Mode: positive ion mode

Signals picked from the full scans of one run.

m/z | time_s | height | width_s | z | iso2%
142.988 | 475 | 5.5e3 | 24 | - | -
140.996 | 475 | 1.3e4 | 26 | - | -
143.959 | 475 | 8.7e3 | 23 | - | -
229.142 | 476 | 7.8e3 | 10 | - | -
99.513 | 476 | 1.2e4 | 22 | - | -
186.981 | 476 | 5.8e3 | 23 | - | -
532.383 | 476 | 4.9e4 | 39 | - | -
577.412 | 476 | 1.4e4 | 54 | - | -
428.335 | 476 | 7.9e3 | 8 | - | -
100.956 | 476 | 6.6e3 | 23 | - | -
236.073 | 476 | 6.1e3 | 2 | - | -
141.984 | 477 | 3.4e4 | 24 | - | -
328.319 | 477 | 1.2e4 | 3 | 1 | -
217.104 | 477 | 9.4e3 | 4 | - | -
472.361 | 477 | 7.0e3 | 11 | 1 | -
105.954 | 477 | 7.4e3 | 22 | - | -
488.357 | 477 | 3.1e4 | 69 | - | -
562.386 | 477 | 6.7e3 | 3 | 1 | -
103.955 | 478 | 1.6e4 | 23 | - | -
667.561 | 478 | 5.9e3 | 3 | - | -
494.586 | 479 | 4.7e4 | 3 | 1 | -
473.300 | 479 | 1.3e4 | 4 | 1 | -
494.762 | 479 | 7.7e3 | 3 | - | -
604.435 | 479 | 6.2e3 | 6 | - | -
322.347 | 479 | 1.1e4 | 4 | 1 | -
516.573 | 479 | 8.5e3 | 3 | - | -
536.400 | 479 | 1.6e4 | 3 | - | -
558.387 | 479 | 8.3e3 | 3 | 1 | -
236.073 | 479 | 6.0e3 | 3 | - | -
166.102 | 479 | 6.0e3 | 3 | - | -
626.395 | 480 | 5.6e3 | 26 | - | -
125.986 | 480 | 2.5e4 | 1 | - | -
332.335 | 480 | 1.5e4 | 3 | - | -
280.097 | 480 | 8.1e3 | 13 | - | -
362.904 | 480 | 8.0e3 | 2 | - | -
393.214 | 480 | 7.9e3 | 2 | - | -
310.312 | 480 | 7.5e3 | 2 | - | -
366.377 | 480 | 6.7e3 | 1 | - | -
377.244 | 481 | 5.4e4 | 3 | 1 | -
389.197 | 481 | 4.7e4 | 3 | 1 | 33
390.199 | 481 | 9.8e3 | 3 | - | -
315.267 | 481 | 6.8e3 | 2 | - | -
369.296 | 481 | 6.6e3 | 3 | - | -
371.225 | 481 | 6.6e3 | 3 | 1 | -
564.339 | 481 | 3.6e4 | 4 | 1 | 5
496.369 | 481 | 2.7e4 | 6 | 1 | -
520.607 | 481 | 2.3e4 | 3 | - | -
518.353 | 481 | 1.3e4 | 6 | 1 | -
387.197 | 481 | 9.1e3 | 3 | 1 | -
445.227 | 481 | 8.0e3 | 3 | 1 | -
499.315 | 481 | 7.7e3 | 4 | - | -
562.421 | 481 | 1.8e4 | 4 | 1 | -
348.361 | 481 | 5.5e3 | 4 | 1 | -
197.173 | 482 | 2.4e4 | 92 | - | -
196.312 | 482 | 6.1e3 | 26 | - | -
422.301 | 482 | 5.8e3 | 6 | 1 | -
354.284 | 482 | 6.8e3 | 18 | - | -
540.534 | 483 | 2.6e4 | 3 | 1 | -
538.424 | 483 | 3.0e4 | 3 | 1 | -
544.369 | 483 | 5.5e3 | 6 | - | -
229.139 | 483 | 7.6e3 | 7 | - | -
104.107 | 485 | 1.4e4 | 5 | - | -
564.436 | 485 | 3.9e4 | 4 | 1 | 6
626.399 | 485 | 7.1e3 | 2 | - | -
399.243 | 485 | 5.1e3 | 2 | - | -
395.219 | 485 | 4.3e4 | 3 | 1 | 33
560.405 | 485 | 3.3e4 | 8 | 1 | -
372.293 | 485 | 2.4e4 | 7 | 1 | 8
337.270 | 485 | 1.1e4 | 3 | - | -
393.219 | 485 | 6.8e3 | 2 | 1 | -
538.340 | 486 | 1.6e4 | 10 | - | -
437.192 | 486 | 1.3e4 | 10 | - | -
354.192 | 486 | 7.1e3 | 2 | 1 | 43
812.596 | 486 | 7.3e3 | 2 | - | -
713.443 | 486 | 5.4e3 | 28 | - | -
339.287 | 488 | 2.0e4 | 3 | 1 | -
588.434 | 488 | 1.0e4 | 4 | 1 | -
341.178 | 488 | 6.9e3 | 5 | - | -
562.416 | 488 | 6.3e3 | 3 | - | -
568.371 | 488 | 5.4e4 | 4 | 1 | -
610.420 | 488 | 2.9e4 | 3 | 1 | -
584.404 | 488 | 1.9e4 | 3 | 1 | -
301.075 | 488 | 1.5e4 | 12 | - | -
590.356 | 488 | 1.1e4 | 3 | 1 | -
247.241 | 488 | 9.1e3 | 4 | - | -
786.611 | 488 | 8.7e3 | 10 | - | -
236.070 | 488 | 7.8e3 | 41 | - | -
581.366 | 489 | 3.6e4 | 12 | 1 | 6
380.208 | 489 | 2.6e4 | 5 | 1 | 36
794.598 | 489 | 2.4e4 | 4 | 1 | 67
625.391 | 489 | 2.3e4 | 12 | 1 | -
339.283 | 489 | 1.8e4 | 3 | - | -
339.182 | 489 | 1.8e4 | 5 | - | -
697.791 | 489 | 1.8e4 | 3 | - | -
638.450 | 489 | 1.2e4 | 4 | 1 | -
836.602 | 489 | 1.1e4 | 4 | - | -
495.246 | 489 | 1.0e4 | 4 | 1 | -
704.521 | 489 | 9.7e3 | 27 | - | -
378.206 | 489 | 8.8e3 | 5 | - | -
765.514 | 489 | 8.7e3 | 7 | - | -
